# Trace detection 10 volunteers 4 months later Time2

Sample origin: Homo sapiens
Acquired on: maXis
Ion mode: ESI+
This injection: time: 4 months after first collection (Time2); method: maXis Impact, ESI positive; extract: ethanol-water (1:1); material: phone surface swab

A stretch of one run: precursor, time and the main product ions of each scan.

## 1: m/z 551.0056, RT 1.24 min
'111.077' '39',
'115.960' '36',
'133.970' '39',
'143.111' '49',
'183.001' '55',
'212.918' '51',
'224.231' '45',
'257.917' '50',
'264.019' '43',
'319.015' '46',
'323.202' '51',
'336.047' '52',
'391.006' '37',
'452.044' '37',
'465.235' '36',
'478.550' '46',
'481.974' '53',
'518.993' '82',
'526.999' '40',
'527.996' '100',
'528.979' '37',
'529.469' '45',
'530.500' '41',
'537.006' '37',
'537.016' '42',
'537.496' '46',
'538.007' '36',
'538.515' '63'

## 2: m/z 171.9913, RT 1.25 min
'84.962' '44',
'95.084' '26',
'101.009' '39',
'109.062' '23',
'109.099' '42',
'111.081' '22',
'114.065' '34',
'114.096' '75',
'122.043' '27',
'125.983' '26',
'128.105' '31',
'130.013' '41',
'131.995' '29',
'132.018' '36',
'137.067' '32',
'139.028' '33',
'140.035' '35',
'143.115' '21',
'148.045' '34',
'148.984' '32',
'150.016' '100',
'153.093' '54',
'153.943' '22',
'154.092' '33',
'154.965' '35',
'155.107' '58',
'160.043' '36',
'160.948' '23'

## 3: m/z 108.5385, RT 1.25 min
'89.511' '44',
'97.026' '50',
'98.513' '100',
'99.167' '13',
'99.735' '11',
'100.035' '48'

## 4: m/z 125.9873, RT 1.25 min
'84.958' '100',
'97.995' '34',
'99.006' '40',
'102.974' '31',
'106.016' '32',
'107.084' '34',
'109.099' '32',
'115.044' '31',
'124.047' '35'

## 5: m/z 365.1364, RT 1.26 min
'79.989' '3',
'149.025' '23',
'154.977' '31',
'167.070' '17',
'183.111' '20',
'195.044' '30',
'203.934' '21',
'225.057' '23',
'233.154' '21',
'249.017' '30',
'252.022' '17',
'265.878' '14',
'275.145' '8',
'315.181' '23',
'317.177' '22',
'318.973' '17',
'320.182' '21',
'321.112' '14',
'325.015' '25',
'325.859' '29',
'331.357' '25',
'343.081' '15',
'363.112' '13',
'363.211' '16',
'365.138' '100'

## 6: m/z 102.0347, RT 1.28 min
'79.017' '66',
'84.959' '36',
'88.024' '100',
'91.027' '24',
'97.029' '27',
'100.031' '25'

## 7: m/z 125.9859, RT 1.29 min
'84.960' '100',
'85.027' '52',
'85.063' '48',
'88.967' '43',
'97.099' '35',
'97.991' '40',
'99.078' '34',
'102.970' '47',
'107.088' '49',
'108.991' '38',
'116.969' '22'

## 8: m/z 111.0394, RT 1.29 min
'78.997' '53',
'87.000' '57',
'88.024' '100',
'97.026' '10',
'99.014' '71',
'100.011' '61',
'100.034' '72',
'102.035' '66',
'102.068' '13'

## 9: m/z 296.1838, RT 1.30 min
'85.102' '31',
'97.101' '43',
'101.059' '32',
'111.136' '43',
'121.099' '23',
'135.054' '37',
'163.147' '46',
'183.054' '41',
'183.099' '100',
'184.095' '66',
'188.108' '25',
'200.014' '42',
'200.905' '40',
'201.046' '39',
'204.987' '38',
'209.091' '24',
'210.885' '25',
'212.982' '38',
'215.006' '35',
'218.078' '28',
'239.235' '30',
'254.051' '38',
'255.048' '36',
'256.879' '24',
'257.246' '44',
'275.003' '50',
'277.185' '45',
'277.712' '40'

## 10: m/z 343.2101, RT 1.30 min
'114.094' '31',
'125.105' '33',
'157.021' '28',
'163.076' '85',
'183.099' '100',
'184.106' '25',
'194.028' '14',
'194.064' '19',
'198.055' '30',
'202.995' '20',
'213.040' '19',
'213.116' '23',
'221.009' '27',
'231.032' '15',
'249.095' '27',
'255.086' '26',
'272.047' '20',
'322.062' '18',
'341.240' '23'

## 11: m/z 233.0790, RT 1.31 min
'109.064' '26',
'120.948' '26',
'139.038' '20',
'140.120' '30',
'149.059' '43',
'152.923' '29',
'171.010' '19',
'182.068' '30',
'183.068' '31',
'185.112' '11',
'186.056' '34',
'189.125' '26',
'191.123' '33',
'191.968' '28',
'195.080' '16',
'197.109' '31',
'198.927' '37',
'199.104' '15',
'208.979' '37',
'209.941' '32',
'215.123' '29',
'216.134' '27',
'217.224' '39',
'218.066' '30',
'222.046' '37',
'233.082' '100'

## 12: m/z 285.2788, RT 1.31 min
'85.069' '21',
'99.113' '30',
'116.110' '28',
'175.002' '19',
'191.957' '26',
'193.089' '29',
'200.014' '21',
'217.978' '24',
'219.022' '29',
'225.105' '45',
'240.113' '40',
'249.149' '22',
'250.026' '15',
'262.056' '14',
'263.027' '31',
'263.082' '23',
'267.081' '30',
'269.068' '23',
'285.280' '100'

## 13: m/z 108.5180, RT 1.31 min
'78.986' '100',
'98.015' '90',
'98.989' '88',
'100.047' '71'

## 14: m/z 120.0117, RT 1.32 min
'78.992' '28',
'84.959' '34',
'97.032' '48',
'118.048' '37',
'120.011' '100'

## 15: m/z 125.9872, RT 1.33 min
'84.959' '100',
'88.013' '21',
'93.959' '12',
'95.012' '19',
'99.080' '21',
'107.087' '28',
'108.987' '16',
'110.022' '24',
'115.045' '28',
'120.983' '18',
'125.986' '17'

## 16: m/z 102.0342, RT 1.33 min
'79.020' '42',
'79.052' '24',
'82.022' '20',
'84.959' '11',
'88.024' '100',
'88.093' '4',
'91.025' '18',
'94.035' '5',
'97.028' '38',
'100.025' '17',
'102.033' '13'

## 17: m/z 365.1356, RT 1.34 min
'165.871' '31',
'167.080' '36',
'179.064' '58',
'183.101' '34',
'184.112' '37',
'201.021' '50',
'203.137' '34',
'212.066' '51',
'233.069' '50',
'236.062' '35',
'243.110' '30',
'251.094' '35',
'251.886' '52',
'259.046' '32',
'262.131' '55',
'264.938' '39',
'271.106' '41',
'300.051' '30',
'319.005' '31',
'320.143' '37',
'322.913' '53',
'331.836' '45',
'339.218' '37',
'343.029' '26',
'346.166' '32',
'363.210' '53',
'363.238' '41',
'365.135' '100'

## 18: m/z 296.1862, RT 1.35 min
'89.871' '36',
'103.069' '31',
'111.113' '36',
'135.042' '42',
'137.097' '21',
'145.096' '29',
'148.972' '39',
'153.120' '29',
'164.099' '26',
'165.087' '33',
'183.096' '100',
'184.105' '45',
'205.084' '27',
'216.011' '24',
'221.219' '26',
'226.864' '32',
'233.051' '31',
'238.023' '22',
'249.070' '36',
'257.244' '66',
'257.284' '28',
'270.140' '23',
'273.977' '24',
'275.082' '30',
'275.252' '47',
'280.232' '29',
'280.922' '26',
'291.080' '20'

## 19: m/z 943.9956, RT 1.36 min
'194.081' '10',
'299.950' '16',
'402.909' '15',
'421.119' '7',
'498.512' '11',
'540.887' '7',
'573.024' '10',
'624.194' '7',
'633.732' '4',
'634.579' '4',
'636.862' '5',
'643.903' '6',
'648.836' '6',
'654.491' '11',
'683.360' '5',
'741.060' '7',
'769.948' '7',
'777.943' '5',
'789.985' '6',
'790.723' '3',
'847.868' '11',
'902.031' '8',
'903.013' '10',
'943.990' '100'

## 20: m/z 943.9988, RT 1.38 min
'125.100' '20',
'201.017' '16',
'351.179' '12',
'432.930' '5',
'433.079' '6',
'433.472' '9',
'440.854' '20',
'458.908' '17',
'489.919' '17',
'496.873' '16',
'505.834' '6',
'536.222' '16',
'578.918' '26',
'597.822' '14',
'613.440' '7',
'619.929' '21',
'682.340' '16',
'682.938' '9',
'690.977' '13',
'726.982' '21',
'729.022' '20',
'769.992' '11',
'775.031' '14',
'791.960' '20',
'811.905' '10',
'899.923' '12',
'902.008' '9',
'944.005' '100'

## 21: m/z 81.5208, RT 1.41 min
'79.019' '100',
'79.126' '24'

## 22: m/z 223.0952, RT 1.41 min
'84.961' '38',
'91.052' '29',
'97.969' '33',
'113.960' '31',
'141.955' '77',
'143.816' '26',
'149.100' '6',
'159.976' '65',
'163.088' '37',
'179.070' '26',
'180.992' '38',
'182.985' '27',
'183.071' '44',
'183.114' '28',
'183.982' '35',
'191.059' '29',
'198.952' '13',
'199.061' '35',
'199.992' '23',
'207.095' '12',
'221.033' '47',
'223.095' '100'

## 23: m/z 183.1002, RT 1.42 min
'85.067' '5',
'97.974' '5',
'99.969' '4',
'109.099' '5',
'110.974' '4',
'113.962' '4',
'115.962' '4',
'117.980' '5',
'121.106' '4',
'123.050' '4',
'124.038' '4',
'125.065' '4',
'125.985' '4',
'127.972' '4',
'137.097' '4',
'140.976' '4',
'141.959' '18',
'143.959' '4',
'154.987' '4',
'155.072' '5',
'155.101' '4',
'159.969' '14',
'160.967' '8',
'161.056' '4',
'164.972' '5',
'165.091' '8',
'171.959' '4',
'183.101' '100'

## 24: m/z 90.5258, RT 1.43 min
'79.017' '100',
'88.023' '72',
'88.197' '7',
'88.527' '49'

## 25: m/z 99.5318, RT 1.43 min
'79.013' '52',
'79.050' '19',
'80.996' '87',
'88.005' '72',
'88.021' '100',
'90.944' '71',
'93.087' '87',
'97.010' '87',
'97.032' '39'

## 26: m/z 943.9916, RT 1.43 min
'181.046' '9',
'249.139' '9',
'328.949' '10',
'330.886' '11',
'342.989' '11',
'386.920' '12',
'440.266' '8',
'452.942' '11',
'469.348' '12',
'511.873' '11',
'528.966' '21',
'541.883' '11',
'565.971' '9',
'573.448' '14',
'590.889' '14',
'654.811' '8',
'707.644' '9',
'715.070' '9',
'755.388' '14',
'790.980' '8',
'813.812' '12',
'817.006' '9',
'877.987' '8',
'921.974' '10',
'928.179' '8',
'934.002' '9',
'940.980' '8',
'943.988' '100'

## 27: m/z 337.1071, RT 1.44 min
'169.017' '24',
'178.086' '34',
'183.100' '10',
'191.103' '22',
'225.109' '29',
'225.918' '10',
'245.074' '17',
'250.901' '26',
'251.166' '16',
'274.940' '22',
'275.089' '39',
'292.851' '25',
'295.753' '29',
'298.016' '7',
'303.234' '18',
'337.107' '100'

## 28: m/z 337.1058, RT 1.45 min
'103.049' '29',
'163.078' '42',
'166.127' '25',
'167.044' '31',
'175.029' '26',
'178.998' '32',
'183.097' '39',
'186.958' '22',
'189.002' '32',
'195.114' '29',
'206.092' '6',
'223.091' '29',
'225.114' '27',
'238.862' '23',
'262.079' '27',
'265.052' '23',
'281.126' '17',
'293.086' '40',
'307.243' '32',
'314.016' '40',
'331.209' '34',
'335.187' '21',
'335.263' '41',
'337.103' '100'

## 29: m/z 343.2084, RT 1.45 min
'105.037' '13',
'133.928' '9',
'158.082' '15',
'163.094' '15',
'165.085' '12',
'175.110' '13',
'175.997' '14',
'181.086' '14',
'183.099' '100',
'184.060' '14',
'184.101' '14',
'185.110' '14',
'225.033' '15',
'264.084' '17',
'273.030' '15',
'283.061' '13',
'283.835' '10',
'297.206' '19',
'301.068' '18',
'304.112' '16',
'317.053' '13',
'319.983' '5',
'326.028' '10',
'327.042' '15',
'327.204' '12',
'341.079' '13',
'341.266' '15'

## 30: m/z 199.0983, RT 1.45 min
'89.939' '30',
'99.040' '48',
'109.027' '43',
'113.057' '38',
'128.954' '28',
'135.958' '52',
'158.960' '43',
'159.957' '36',
'175.060' '50',
'176.007' '34',
'176.969' '27',
'176.991' '15',
'177.958' '36',
'181.982' '19',
'199.094' '100'

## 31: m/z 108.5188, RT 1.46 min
'87.005' '97',
'89.939' '19',
'90.906' '78',
'90.947' '68',
'100.011' '100',
'104.039' '82',
'107.018' '83'

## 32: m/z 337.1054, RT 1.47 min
'107.949' '4',
'107.998' '7',
'136.071' '16',
'143.112' '19',
'177.036' '14',
'195.114' '19',
'223.100' '14',
'224.118' '2',
'225.101' '15',
'235.079' '11',
'247.077' '14',
'264.026' '15',
'265.074' '11',
'277.212' '12',
'281.133' '12',
'295.151' '11',
'296.233' '19',
'297.862' '6',
'308.920' '23',
'330.127' '13',
'337.109' '100'

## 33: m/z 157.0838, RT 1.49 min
'83.047' '27',
'93.076' '36',
'97.063' '37',
'100.043' '31',
'106.989' '11',
'111.085' '41',
'114.927' '41',
'116.976' '34',
'123.089' '30',
'124.965' '24',
'125.007' '33',
'129.056' '37',
'130.125' '32',
'133.979' '33',
'139.074' '63',
'147.047' '34',
'155.059' '31',
'157.084' '100'

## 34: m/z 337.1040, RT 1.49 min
'106.065' '22',
'143.979' '24',
'151.097' '21',
'157.096' '29',
'177.046' '23',
'177.160' '23',
'181.081' '20',
'183.096' '17',
'200.074' '20',
'217.150' '21',
'223.102' '19',
'225.072' '18',
'225.105' '16',
'227.158' '26',
'243.020' '19',
'244.101' '26',
'261.062' '23',
'268.967' '28',
'276.000' '16',
'277.185' '21',
'291.114' '17',
'304.240' '37',
'313.103' '19',
'314.200' '17',
'315.895' '15',
'332.219' '17',
'335.131' '16',
'337.104' '100'

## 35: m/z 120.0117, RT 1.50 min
'102.974' '36',
'120.012' '100'

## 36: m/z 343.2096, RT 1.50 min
'157.098' '12',
'163.077' '43',
'178.080' '14',
'181.046' '13',
'181.081' '19',
'182.095' '15',
'183.100' '100',
'184.100' '39',
'187.042' '20',
'191.070' '14',
'201.156' '20',
'217.106' '10',
'229.079' '21',
'265.103' '13',
'267.048' '8',
'283.028' '12',
'284.043' '12',
'285.168' '15',
'292.120' '4',
'302.064' '15',
'303.109' '14',
'306.866' '4',
'315.107' '17',
'324.072' '22',
'341.170' '15',
'341.226' '10'

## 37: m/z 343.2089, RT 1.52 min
'105.039' '23',
'163.078' '25',
'164.076' '18',
'168.013' '19',
'175.110' '23',
'181.083' '21',
'183.099' '100',
'184.103' '13',
'193.153' '16',
'199.098' '29',
'205.832' '24',
'255.090' '13',
'262.227' '14',
'277.238' '23',
'299.272' '15',
'306.253' '11',
'317.205' '21',
'318.859' '22',
'318.998' '16',
'322.176' '11',
'336.952' '10',
'337.859' '24',
'341.189' '25',
'341.218' '21'

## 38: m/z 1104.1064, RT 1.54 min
'160.862' '10',
'181.084' '16',
'181.124' '9',
'183.099' '100',
'184.106' '10',
'185.105' '17',
'198.127' '7',
'233.039' '6',
'284.990' '9',
'475.885' '9',
'488.361' '7',
'564.122' '7',
'584.092' '9',
'639.864' '6',
'652.969' '7',
'665.077' '11',
'677.981' '8',
'737.975' '9',
'747.113' '6',
'788.006' '6',
'789.968' '8',
'790.992' '9',
'798.853' '9',
'801.905' '9',
'847.039' '8',
'943.988' '10',
'997.952' '7',
'1039.917' '6'

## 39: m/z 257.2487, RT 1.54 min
'85.096' '28',
'95.087' '18',
'97.099' '40',
'123.081' '46',
'143.077' '34',
'144.041' '38',
'147.068' '19',
'158.127' '29',
'169.028' '25',
'171.990' '34',
'197.078' '25',
'205.087' '27',
'221.110' '40',
'233.927' '25',
'235.943' '32',
'239.059' '47',
'239.241' '39',
'240.125' '49',
'247.102' '54',
'257.252' '100'

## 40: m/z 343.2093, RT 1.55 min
'163.071' '20',
'164.076' '15',
'177.091' '15',
'182.089' '23',
'183.041' '10',
'183.098' '100',
'184.071' '20',
'185.099' '15',
'187.007' '15',
'193.125' '15',
'201.003' '25',
'212.077' '17',
'221.042' '14',
'223.085' '18',
'227.014' '13',
'231.029' '11',
'251.009' '8',
'266.099' '15',
'269.124' '14',
'284.083' '12',
'293.812' '13',
'295.196' '14',
'303.022' '15',
'305.053' '10',
'316.167' '7',
'323.063' '23',
'332.049' '13',
'341.266' '16'

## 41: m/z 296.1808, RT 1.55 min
'97.101' '18',
'114.092' '8',
'133.049' '15',
'139.043' '17',
'153.125' '17',
'175.031' '21',
'177.094' '14',
'181.121' '14',
'182.092' '7',
'183.063' '15',
'183.102' '100',
'184.109' '20',
'185.101' '22',
'187.018' '6',
'223.020' '14',
'229.109' '18',
'233.081' '18',
'233.157' '21',
'237.210' '15',
'239.232' '19',
'239.253' '19',
'251.122' '15',
'255.231' '12',
'257.242' '21',
'275.260' '21',
'287.046' '8'

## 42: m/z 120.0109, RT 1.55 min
'78.985' '27',
'79.982' '30',
'96.999' '42',
'97.995' '35',
'100.033' '21',
'101.951' '24',
'102.011' '22',
'102.974' '48',
'112.981' '40',
'115.000' '41',
'118.044' '58',
'120.009' '100'

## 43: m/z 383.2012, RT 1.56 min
'147.052' '44',
'178.083' '34',
'183.100' '100',
'191.007' '40',
'192.070' '46',
'193.081' '36',
'218.881' '31',
'220.968' '20',
'222.111' '24',
'223.093' '44',
'224.097' '34',
'225.107' '91',
'244.048' '26',
'267.168' '45',
'269.055' '43',
'295.209' '30',
'296.205' '28',
'299.182' '29',
'300.892' '20',
'313.202' '39',
'330.836' '10',
'331.216' '13',
'331.922' '9',
'341.203' '25',
'343.107' '38',
'365.266' '26',
'381.097' '31',
'381.241' '19'

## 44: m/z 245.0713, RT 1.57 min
'133.974' '71',
'141.026' '68',
'144.117' '78',
'181.052' '87',
'183.109' '94',
'184.966' '56',
'184.996' '54',
'188.059' '68',
'190.153' '78',
'195.058' '40',
'199.065' '74',
'203.040' '74',
'208.142' '66',
'209.085' '100',
'209.149' '59',
'209.923' '24',
'210.157' '78',
'211.087' '68',
'211.127' '60',
'215.070' '82',
'219.125' '54',
'221.065' '25',
'227.035' '54',
'235.082' '99',
'241.042' '49'

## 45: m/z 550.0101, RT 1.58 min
'114.970' '24',
'115.961' '27',
'132.004' '26',
'173.049' '19',
'250.898' '19',
'266.054' '23',
'273.089' '19',
'311.106' '22',
'324.850' '24',
'328.974' '20',
'337.110' '22',
'353.132' '21',
'399.294' '22',
'415.161' '23',
'464.008' '22',
'472.267' '19',
'519.924' '19',
'525.990' '51',
'526.983' '100',
'528.016' '31',
'528.499' '34',
'536.979' '36',
'537.495' '20',
'537.988' '22',
'538.013' '24',
'538.525' '18',
'538.998' '23',
'539.993' '25'

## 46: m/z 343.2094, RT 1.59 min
'118.048' '15',
'133.084' '8',
'155.089' '12',
'163.078' '20',
'164.076' '10',
'183.099' '100',
'183.154' '13',
'184.103' '8',
'185.082' '7',
'193.051' '10',
'211.064' '8',
'225.081' '8',
'231.047' '7',
'233.078' '9',
'235.094' '11',
'245.075' '10',
'253.078' '8',
'254.988' '9',
'265.055' '9',
'278.064' '8',
'284.103' '9',
'299.933' '11',
'302.005' '11',
'314.132' '10',
'320.995' '8',
'323.911' '10',
'341.178' '8',
'341.265' '8'

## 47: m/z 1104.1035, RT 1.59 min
'181.082' '9',
'181.126' '10',
'182.081' '8',
'183.099' '100',
'183.238' '9',
'184.102' '25',
'251.129' '9',
'326.128' '8',
'453.933' '7',
'458.925' '7',
'513.040' '6',
'744.016' '13',
'759.880' '8',
'807.974' '5',
'829.087' '8',
'863.897' '6',
'865.061' '9',
'900.533' '6',
'917.942' '9',
'943.992' '12',
'945.003' '5',
'969.006' '11',
'978.962' '6',
'1002.578' '9',
'1039.960' '9',
'1041.952' '7',
'1042.980' '7',
'1084.947' '6'

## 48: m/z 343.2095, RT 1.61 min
'125.098' '16',
'163.079' '17',
'165.092' '15',
'177.028' '13',
'182.231' '5',
'182.941' '7',
'183.100' '100',
'184.103' '17',
'193.037' '8',
'195.041' '14',
'207.982' '20',
'212.092' '18',
'271.102' '17',
'284.943' '11',
'291.232' '15',
'297.131' '12',
'309.136' '14',
'320.129' '10',
'325.327' '10',
'327.107' '13',
'327.200' '11'

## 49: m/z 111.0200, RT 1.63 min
'85.978' '9',
'87.018' '80',
'88.025' '95',
'90.007' '100',
'99.012' '92',
'100.015' '85',
'104.100' '17',
'111.020' '64'

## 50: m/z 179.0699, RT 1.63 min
'100.037' '40',
'101.955' '38',
'122.017' '26',
'123.043' '29',
'137.965' '25',
'139.040' '27',
'143.108' '26',
'144.069' '19',
'150.008' '26',
'155.049' '9',
'155.967' '29',
'162.005' '33',
'175.039' '16',
'179.070' '100'

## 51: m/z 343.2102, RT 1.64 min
'127.145' '8',
'138.063' '8',
'140.145' '10',
'143.101' '8',
'163.073' '15',
'178.043' '13',
'181.049' '9',
'181.075' '7',
'183.099' '100',
'184.105' '9',
'201.049' '9',
'201.102' '9',
'223.100' '7',
'285.070' '9',
'299.985' '13',
'301.922' '7',
'307.187' '12',
'317.124' '13',
'323.116' '4',
'324.219' '9',
'327.164' '9',
'341.260' '9'
